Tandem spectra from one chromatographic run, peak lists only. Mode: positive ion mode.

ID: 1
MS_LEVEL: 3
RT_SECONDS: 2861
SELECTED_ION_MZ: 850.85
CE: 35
m/z  INTENSITY
436.340  9
441.314  3
549.403  15
550.293  5
559.491  3
606.500  4
615.817  3
621.978  3
630.482  5
667.563  5
679.119  4
711.253  2
731.365  2
735.575  37
736.196  10
778.089  7
792.166  100
793.730  5
801.342  4
841.546  14

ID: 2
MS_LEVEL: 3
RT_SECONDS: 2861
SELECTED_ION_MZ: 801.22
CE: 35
m/z  INTENSITY
310.306  12
355.193  22
371.235  16
418.841  16
439.462  18
488.986  24
508.484  18
522.260  15
523.572  13
564.491  26
567.402  21
574.651  12
581.352  26
616.304  13
618.316  17
624.480  15
625.663  13
650.828  50
672.697  20
678.622  13
680.313  20
689.486  12
696.164  18
703.032  58
711.578  36
730.148  36
736.410  34
737.405  46
744.446  12
745.118  28
752.189  18
769.392  17
778.139  31
783.572  13
787.288  100
791.915  21

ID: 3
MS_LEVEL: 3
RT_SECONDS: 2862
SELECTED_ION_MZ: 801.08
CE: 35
m/z  INTENSITY
296.141  15
310.186  16
410.416  18
437.206  22
458.736  17
484.326  20
537.524  19
567.480  28
581.076  26
645.643  36
650.032  24
651.002  18
654.252  21
668.751  19
671.281  21
672.488  27
674.706  50
675.349  39
680.359  28
695.109  21
703.107  51
715.623  59
719.460  14
723.814  57
727.792  17
743.641  28
744.400  100
750.247  20
751.474  41
776.348  37
778.153  21
779.157  78
780.155  26
783.162  22
787.010  86
787.729  37

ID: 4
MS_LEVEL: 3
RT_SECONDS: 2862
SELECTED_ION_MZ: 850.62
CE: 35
m/z  INTENSITY
229.366  3
240.245  18
339.442  5
408.591  11
436.486  10
441.166  4
515.460  6
549.639  10
625.430  13
679.055  28
721.603  16
722.826  4
727.601  6
731.188  20
735.558  88
778.366  16
792.026  100
792.963  5
827.586  12
841.631  33

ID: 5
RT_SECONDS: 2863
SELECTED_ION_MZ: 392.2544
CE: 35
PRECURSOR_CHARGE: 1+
m/z  INTENSITY
233.225  13
261.049  100
374.089  3

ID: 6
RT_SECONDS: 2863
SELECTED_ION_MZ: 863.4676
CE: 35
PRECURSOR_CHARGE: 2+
m/z  INTENSITY
244.271  5
418.242  2
435.216  3
463.341  6
655.416  19
656.429  4
707.390  26
708.397  6
1019.589  31
1020.673  15
1071.548  25
1072.563  10
1246.718  2
1263.661  29
1264.652  15
1426.771  8
1427.871  11
1465.855  3
1482.163  5
1482.769  100
1483.771  71

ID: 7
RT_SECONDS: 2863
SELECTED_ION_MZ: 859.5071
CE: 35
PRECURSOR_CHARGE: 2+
m/z  INTENSITY
437.223  10
550.227  13
616.100  11
672.483  12
731.040  47
731.723  59
735.714  18
736.569  10
742.448  15
744.661  41
745.510  9
792.401  25
793.213  20
801.306  100
802.107  21
842.165  9
850.660  74
851.305  81
898.715  16
921.674  9
959.702  9
976.563  11
1034.681  10
1094.752  22
1095.749  17
1151.880  46
1152.879  27
1260.744  27
1261.806  20
1264.821  14
1265.824  9
1277.778  20
1278.765  16
1460.992  11
1471.020  18
1471.878  13

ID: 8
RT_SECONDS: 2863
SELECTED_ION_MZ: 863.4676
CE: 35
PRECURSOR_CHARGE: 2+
m/z  INTENSITY
299.787  11
350.232  5
420.447  3
463.020  8
464.143  3
620.162  4
622.372  8
655.472  14
656.439  14
657.495  6
707.535  15
708.316  12
709.487  6
714.828  4
801.035  4
806.643  6
820.647  5
836.585  15
848.625  5
855.660  4
1020.514  23
1021.596  13
1045.867  3
1071.614  9
1072.603  23
1073.512  22
1082.493  5
1167.644  5
1263.561  6
1264.588  19
1265.598  16
1283.459  5
1428.106  6
1428.979  4
1483.712  51
1484.946  100

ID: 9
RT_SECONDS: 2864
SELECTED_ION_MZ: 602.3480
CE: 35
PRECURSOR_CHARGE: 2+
m/z  INTENSITY
188.073  6
204.981  8
251.124  2
274.083  3
292.178  23
402.350  7
420.109  14
461.341  87
462.285  3
491.482  5
500.415  29
515.270  3
518.647  2
533.325  12
536.929  2
579.459  2
584.489  21
585.484  3
593.418  34
671.486  16
725.476  5
726.485  4
743.493  100
744.655  5
784.480  41
785.625  2
912.615  92
913.735  3
935.596  5
953.547  5
999.631  41

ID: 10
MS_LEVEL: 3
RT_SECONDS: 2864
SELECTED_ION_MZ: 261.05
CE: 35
m/z  INTENSITY
233.105  100

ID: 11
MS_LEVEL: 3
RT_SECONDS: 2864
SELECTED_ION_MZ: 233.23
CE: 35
m/z  INTENSITY
85.924  19
120.025  100
188.216  10
204.691  3

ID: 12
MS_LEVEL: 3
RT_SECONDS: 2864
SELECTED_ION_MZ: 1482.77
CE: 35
m/z  INTENSITY
494.317  28
593.363  62
599.517  9
831.132  15
903.189  23
1057.658  51
1071.633  38
1166.691  10
1238.550  86
1272.727  26
1447.701  50
1464.555  100

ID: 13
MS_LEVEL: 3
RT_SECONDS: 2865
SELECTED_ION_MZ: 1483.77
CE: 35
m/z  INTENSITY
534.415  27
583.622  57
593.629  38
663.946  39
711.697  13
772.424  23
803.671  19
832.578  26
857.268  29
958.677  14
960.858  13
966.875  13
969.812  16
991.450  33
1020.718  46
1049.142  17
1054.507  20
1057.924  16
1075.246  13
1076.766  14
1083.280  31
1101.256  28
1239.889  67
1282.714  13
1283.483  21
1292.206  20
1319.623  39
1437.624  14
1438.483  33
1447.888  64
1448.697  17
1454.798  31
1455.797  30
1465.222  100
1466.279  60
1466.989  27

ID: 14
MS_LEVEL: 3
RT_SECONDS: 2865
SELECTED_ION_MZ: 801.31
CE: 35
m/z  INTENSITY
275.189  10
371.028  10
455.446  18
479.312  14
512.305  25
517.990  12
551.495  12
561.863  9
563.625  14
566.790  14
582.421  19
597.156  9
623.377  9
624.717  20
639.548  12
648.229  9
650.782  35
658.541  15
668.785  25
696.131  13
703.419  43
716.377  20
723.934  23
724.725  18
735.902  58
736.704  9
744.083  22
745.117  26
745.724  32
752.506  24
778.006  37
779.617  24
781.759  15
787.110  100
791.989  62
792.645  34

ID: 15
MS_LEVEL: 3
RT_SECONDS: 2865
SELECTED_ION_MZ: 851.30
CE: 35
m/z  INTENSITY
292.165  3
336.986  4
409.560  3
436.188  3
441.587  3
461.016  3
478.713  4
503.388  10
521.628  7
545.936  6
549.353  22
550.503  3
597.496  3
606.397  15
625.575  3
630.786  13
670.944  3
672.116  6
679.001  4
679.680  4
691.113  5
721.597  6
724.085  5
731.259  11
735.495  48
736.124  16
736.733  15
742.550  4
778.259  18
780.239  3
783.353  19
792.401  100
793.834  3
802.371  8
833.845  4
842.121  26

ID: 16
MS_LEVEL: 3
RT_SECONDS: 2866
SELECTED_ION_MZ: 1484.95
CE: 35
m/z  INTENSITY
528.553  100
1466.729  67

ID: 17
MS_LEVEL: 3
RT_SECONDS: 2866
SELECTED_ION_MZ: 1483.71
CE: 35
m/z  INTENSITY
1097.916  26
1120.197  90
1237.540  100

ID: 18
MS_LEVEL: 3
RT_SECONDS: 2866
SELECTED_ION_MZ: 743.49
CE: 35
m/z  INTENSITY
210.996  4
283.858  9
292.086  8
294.171  4
296.136  8
298.169  6
322.497  15
324.171  12
339.139  9
381.147  6
402.312  15
403.355  9
406.954  23
408.478  13
409.118  17
411.418  4
420.104  31
426.184  6
434.444  21
435.364  13
452.385  100
465.960  17
493.404  11
494.254  12
503.831  9
511.393  14
515.360  29
521.395  74
522.199  12
533.336  33
539.436  81
557.351  19
579.309  19
708.588  25
725.544  90
726.497  31

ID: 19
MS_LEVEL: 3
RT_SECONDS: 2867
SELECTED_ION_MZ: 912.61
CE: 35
m/z  INTENSITY
378.920  4
407.492  4
452.284  6
504.329  6
520.304  4
532.309  5
534.297  8
544.391  9
560.725  11
570.754  4
571.696  6
572.345  14
589.537  28
617.391  4
662.500  31
668.047  8
674.440  4
685.519  8
702.435  94
770.640  11
771.807  5
775.408  5
781.480  8
782.656  8
784.145  8
785.008  5
797.391  5
799.636  91
801.557  4
815.687  6
867.822  22
868.663  10
877.513  12
884.636  100
894.787  59
895.721  41

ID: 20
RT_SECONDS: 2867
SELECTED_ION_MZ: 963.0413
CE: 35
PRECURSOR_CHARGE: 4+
m/z  INTENSITY
441.385  4
548.052  7
731.076  3
742.376  7
797.338  6
862.807  10
877.575  5
890.972  4
898.691  9
900.354  36
905.585  21
913.405  4
919.323  26
933.944  82
934.974  5
977.865  3
984.835  17
1036.827  50
1094.731  8
1130.846  6
1137.223  72
1151.793  14
1195.323  16
1207.235  100
1208.174  5
1244.977  5
1293.349  11
1350.071  17
1378.294  13
1379.009  8
1905.431  10
1963.444  4
1972.097  5
1986.165  8
1991.022  4
1996.651  7

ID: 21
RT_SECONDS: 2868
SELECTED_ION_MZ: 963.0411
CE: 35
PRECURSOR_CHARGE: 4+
m/z  INTENSITY
441.214  4
740.608  4
742.456  6
792.355  9
852.986  4
862.527  6
864.595  4
867.307  8
890.970  3
898.775  12
900.229  24
905.695  11
919.274  23
933.905  75
984.810  12
1036.742  35
1055.703  5
1066.673  4
1094.872  12
1137.207  51
1151.862  15
1195.321  11
1207.153  100
1244.882  4
1293.368  7
1349.840  13
1378.109  7
1924.688  17
1939.871  8
1956.847  3
1962.001  12
1972.576  8
1985.729  8
1988.027  14
1994.150  3
1999.122  27

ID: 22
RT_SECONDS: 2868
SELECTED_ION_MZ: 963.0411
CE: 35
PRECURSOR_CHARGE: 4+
m/z  INTENSITY
731.229  4
742.382  5
797.454  5
829.771  4
862.654  7
864.712  3
898.737  7
900.295  34
901.003  7
905.785  16
919.489  33
934.088  68
984.873  13
1034.731  3
1036.426  6
1037.042  38
1055.882  5
1094.720  10
1130.976  4
1137.366  64
1151.850  12
1152.878  4
1195.140  6
1195.771  10
1206.793  5
1207.413  88
1245.190  6
1293.266  4
1294.008  6
1349.738  5
1350.349  6
1378.127  5
1378.771  9
1973.853  4
1991.048  100
1994.872  3

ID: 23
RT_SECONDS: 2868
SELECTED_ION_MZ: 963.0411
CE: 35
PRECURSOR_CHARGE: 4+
m/z  INTENSITY
547.901  5
731.265  6
742.435  7
797.283  6
862.878  5
877.056  3
898.813  5
900.056  5
900.707  32
905.699  16
919.541  45
934.096  90
935.473  4
984.975  14
1037.057  46
1056.008  4
1094.732  12
1095.705  5
1137.473  63
1138.819  4
1151.792  11
1152.800  5
1195.488  14
1196.177  6
1207.510  100
1245.088  3
1293.722  10
1350.038  6
1350.744  5
1378.504  11
1379.424  6
1911.051  5
1964.748  4
1971.604  9
1984.661  23
1997.492  17

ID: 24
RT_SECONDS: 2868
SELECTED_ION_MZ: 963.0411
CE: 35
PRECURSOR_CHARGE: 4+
m/z  INTENSITY
740.071  6
792.528  25
793.550  6
816.135  5
933.712  13
1137.239  16
1206.958  16
1844.606  4
1854.630  4
1884.784  4
1896.595  9
1918.186  20
1920.886  12
1921.723  8
1937.200  6
1940.449  52
1945.057  15
1946.594  6
1948.261  9
1950.209  12
1951.491  75
1952.186  9
1953.617  22
1958.446  38
1962.320  13
1963.122  26
1966.054  24
1978.760  30
1979.587  13
1980.265  7
1982.830  7
1989.936  14
1991.761  100
1993.805  27
1995.684  21
1999.387  6

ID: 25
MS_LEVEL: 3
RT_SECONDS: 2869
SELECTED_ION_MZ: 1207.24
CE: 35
m/z  INTENSITY
358.247  15
512.219  16
646.436  16
719.715  14
771.223  11
783.648  16
787.447  29
788.649  22
830.558  18
864.707  24
872.278  13
921.607  82
958.122  35
969.497  11
976.745  40
984.942  35
1012.027  16
1016.257  23
1020.169  22
1034.566  37
1045.846  17
1054.860  16
1094.371  27
1104.102  42
1127.684  14
1130.866  73
1134.667  13
1137.099  100
1143.683  44
1149.409  17
1164.385  12
1165.091  18
1169.441  21
1183.810  29
1186.621  45
1195.485  89

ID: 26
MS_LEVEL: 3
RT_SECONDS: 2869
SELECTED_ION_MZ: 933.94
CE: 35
m/z  INTENSITY
325.146  4
475.541  8
489.446  15
574.683  3
615.995  23
624.487  3
698.862  5
740.882  24
762.935  14
781.885  6
794.299  26
799.826  10
800.606  12
813.393  8
829.576  9
834.673  8
836.164  3
836.829  9
843.857  3
853.165  25
860.369  19
862.514  34
864.577  20
872.440  3
878.589  9
888.444  3
890.837  40
894.387  13
900.247  65
900.901  10
905.636  81
919.241  100
919.863  23
920.556  7
921.600  12

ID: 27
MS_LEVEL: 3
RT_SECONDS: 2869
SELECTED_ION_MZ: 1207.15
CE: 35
m/z  INTENSITY
393.161  42
635.423  54
652.308  22
719.235  19
798.629  30
864.582  18
884.615  21
893.590  57
921.675  31
975.826  36
976.703  26
985.190  17
991.781  65
992.984  17
1006.983  27
1031.808  100
1033.658  20
1034.653  33
1053.016  15
1057.366  19
1066.725  99
1103.940  54
1107.508  58
1121.922  99
1130.432  46
1134.844  19
1143.919  28
1152.803  48
1159.857  22
1162.607  69
1169.517  66
1171.961  46
1185.481  65
1192.675  36
1195.222  87
1195.835  29

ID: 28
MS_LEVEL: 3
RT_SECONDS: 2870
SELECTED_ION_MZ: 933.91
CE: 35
m/z  INTENSITY
274.150  15
668.602  13
697.988  14
725.490  7
795.010  4
831.038  18
832.464  43
877.607  82
886.245  8
905.651  29
919.329  100

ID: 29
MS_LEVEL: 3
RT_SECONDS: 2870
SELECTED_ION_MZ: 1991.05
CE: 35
m/z  INTENSITY
1769.371  3
1837.382  3
1852.648  3
1865.765  3
1872.653  24
1888.087  2
1911.176  41
1914.291  2
1919.219  6
1922.725  40
1938.469  3
1942.495  2
1943.282  3
1945.043  4
1946.065  3
1946.723  6
1953.619  11
1955.351  100
1958.522  4
1959.689  3
1964.011  5
1968.899  3
1970.727  3
1973.807  3
1977.477  4
1978.494  3
1981.293  30
1982.550  9
1983.256  6
1985.844  4
1988.449  13

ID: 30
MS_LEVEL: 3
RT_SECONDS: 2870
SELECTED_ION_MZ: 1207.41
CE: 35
m/z  INTENSITY
659.081  34
757.376  17
819.986  19
864.763  42
886.174  25
893.343  18
919.458  19
929.257  22
966.875  20
985.182  54
989.549  22
1020.230  25
1029.548  31
1035.109  44
1054.781  47
1057.774  27
1067.327  100
1078.464  26
1084.927  25
1089.846  41
1094.439  26
1104.039  16
1112.265  28
1126.508  34
1130.882  74
1134.834  19
1137.055  97
1147.404  28
1150.756  27
1155.036  47
1164.876  17
1169.783  65
1186.498  52
1187.236  89
1191.581  32
1195.235  38

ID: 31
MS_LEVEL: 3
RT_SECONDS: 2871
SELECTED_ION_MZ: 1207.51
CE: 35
m/z  INTENSITY
458.324  10
766.404  11
874.450  12
921.495  21
922.658  9
926.546  25
929.306  9
1037.260  18
1044.606  19
1049.502  9
1055.747  28
1066.714  31
1071.438  12
1107.231  12
1109.335  20
1115.718  16
1117.912  20
1120.376  9
1121.808  14
1131.073  26
1134.756  9
1137.077  45
1138.293  11
1143.745  21
1144.810  19
1151.191  18
1158.156  21
1168.181  8
1169.704  100
1174.212  23
1181.174  15
1183.688  10
1185.599  15
1186.780  23
1192.391  21
1195.610  40

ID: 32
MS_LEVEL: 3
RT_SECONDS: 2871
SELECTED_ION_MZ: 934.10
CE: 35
m/z  INTENSITY
376.570  18
597.327  19
602.079  22
616.386  3
624.655  6
659.055  8
699.058  31
781.580  3
796.600  6
797.445  71
829.677  100
840.726  42
862.645  7
865.621  8
867.716  18
872.557  5
877.567  25
886.431  4
891.132  39
893.991  14
900.313  71
901.338  28
905.755  6
908.102  13
919.719  18

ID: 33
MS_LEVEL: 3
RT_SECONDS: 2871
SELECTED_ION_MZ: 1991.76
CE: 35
m/z  INTENSITY
1850.431  5
1869.942  8
1884.001  4
1889.162  6
1891.630  18
1898.443  39
1908.687  7
1922.245  9
1924.092  22
1925.452  37
1929.122  7
1930.262  5
1932.540  28
1937.403  17
1938.473  4
1944.644  100
1945.292  4
1947.895  13
1949.625  7
1952.469  28
1955.183  4
1957.739  15
1958.659  12
1959.951  11
1960.913  26
1966.104  11
1967.551  7
1968.811  13
1970.885  7
1971.528  4
1979.576  24
1980.677  48
1984.589  42
1985.541  7
1987.237  51
1988.099  5

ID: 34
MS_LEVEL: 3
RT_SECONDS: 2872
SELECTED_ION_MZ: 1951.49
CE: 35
m/z  INTENSITY
1773.980  4
1826.914  6
1827.790  2
1831.748  4
1846.866  2
1862.043  4
1871.477  20
1875.689  3
1889.635  4
1897.808  3
1905.572  4
1909.927  3
1914.782  17
1916.861  6
1918.448  8
1922.715  8
1923.598  4
1924.297  15
1928.406  3
1931.448  2
1933.344  9
1938.246  3
1939.323  16
1942.028  100
1944.901  7
1945.764  97
1946.599  2

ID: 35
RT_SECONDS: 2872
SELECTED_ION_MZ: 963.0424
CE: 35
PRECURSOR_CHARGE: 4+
m/z  INTENSITY
547.832  5
632.952  7
731.032  5
742.435  8
862.698  8
867.286  6
877.489  6
898.721  10
900.249  31
905.675  21
919.414  38
933.927  87
985.025  18
1036.855  50
1056.087  6
1094.743  13
1130.721  5
1137.159  83
1151.794  12
1195.421  16
1207.302  100
1245.051  6
1293.083  10
1293.765  5
1350.003  16
1378.359  14
1926.806  7
1934.873  9
1943.213  7
1955.017  11
1959.016  9
1972.157  16
1976.285  6
1980.844  8
1989.674  8
1998.537  5

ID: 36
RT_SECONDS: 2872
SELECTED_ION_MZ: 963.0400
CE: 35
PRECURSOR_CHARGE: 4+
m/z  INTENSITY
547.871  8
742.533  9
862.613  11
898.683  13
900.207  44
905.415  14
919.172  34
933.805  75
984.623  22
985.350  10
1036.739  53
1055.667  8
1094.781  9
1137.080  66
1151.716  24
1195.327  16
1207.094  100
1349.737  15
1378.348  11
1873.258  9
1930.013  13
1931.393  8
1934.356  11
1938.865  8
1945.963  9
1959.395  11
1961.360  11
1963.050  25
1964.527  64
1966.883  11
1970.960  11
1980.681  15
1984.193  8
1989.738  50
1991.979  10
1994.461  56

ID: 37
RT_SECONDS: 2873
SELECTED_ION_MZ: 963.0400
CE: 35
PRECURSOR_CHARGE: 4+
m/z  INTENSITY
441.409  4
547.910  5
576.609  4
633.159  5
742.478  5
797.240  5
862.541  5
867.268  4
898.601  12
900.439  40
905.697  14
919.454  37
934.023  84
984.876  14
1034.751  4
1036.571  17
1037.211  41
1055.861  7
1094.765  9
1095.811  5
1130.661  4
1137.383  81
1138.497  4
1151.796  12
1152.890  4
1195.381  16
1207.369  100
1208.360  4
1244.976  6
1293.456  11
1294.169  7
1350.064  11
1378.269  12
1379.093  16
1976.752  7
1980.307  7

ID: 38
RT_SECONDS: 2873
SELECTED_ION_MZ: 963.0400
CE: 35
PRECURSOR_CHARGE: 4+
m/z  INTENSITY
441.436  4
731.110  7
742.477  7
797.617  5
853.436  4
862.819  9
877.636  4
898.699  7
899.686  4
900.510  31
905.888  18
919.606  40
934.185  81
984.905  11
1037.084  46
1056.111  6
1094.790  9
1095.824  5
1137.533  66
1151.771  10
1152.788  6
1195.453  12
1206.918  7
1207.565  100
1245.228  5
1293.575  8
1349.670  4
1350.481  12
1378.194  4
1378.994  14
1884.459  6
1930.362  4
1955.542  5
1967.743  8
1985.226  4
1990.263  11

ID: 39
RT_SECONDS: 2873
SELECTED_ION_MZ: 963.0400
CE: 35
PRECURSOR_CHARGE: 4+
m/z  INTENSITY
1840.424  2
1882.775  2
1922.010  9
1923.259  6
1929.093  3
1930.343  2
1934.545  14
1935.404  3
1939.009  8
1941.613  5
1944.934  4
1948.640  7
1951.558  4
1952.827  14
1959.164  19
1960.308  3
1962.040  9
1965.617  6
1972.198  3
1974.138  3
1974.764  2
1980.260  2
1982.813  100
1984.296  30
1985.101  5
1986.945  8
1987.986  8
1988.764  2
1989.561  5
1991.975  12
1992.964  8
1993.749  6
1995.571  3
1999.844  4

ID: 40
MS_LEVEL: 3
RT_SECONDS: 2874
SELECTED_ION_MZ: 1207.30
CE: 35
m/z  INTENSITY
348.294  9
424.561  13
601.783  13
872.162  10
905.807  8
921.644  26
928.766  15
938.866  11
973.561  15
976.425  10
985.246  14
993.792  10
1020.548  13
1034.838  13
1037.101  13
1055.728  16
1066.937  33
1082.224  9
1083.127  15
1087.234  16
1087.884  13
1100.245  14
1110.172  8
1111.302  10
1122.370  10
1123.134  19
1130.538  36
1131.334  11
1136.472  37
1137.449  39
1157.763  13
1163.882  10
1169.447  34
1170.051  9
1186.016  32
1195.320  100

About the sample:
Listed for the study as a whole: food metagenome, blank sample
Acquired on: LTQ-FT (Thermo Fisher Scientific)
This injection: food: Yogurt; organism: food metagenome
Data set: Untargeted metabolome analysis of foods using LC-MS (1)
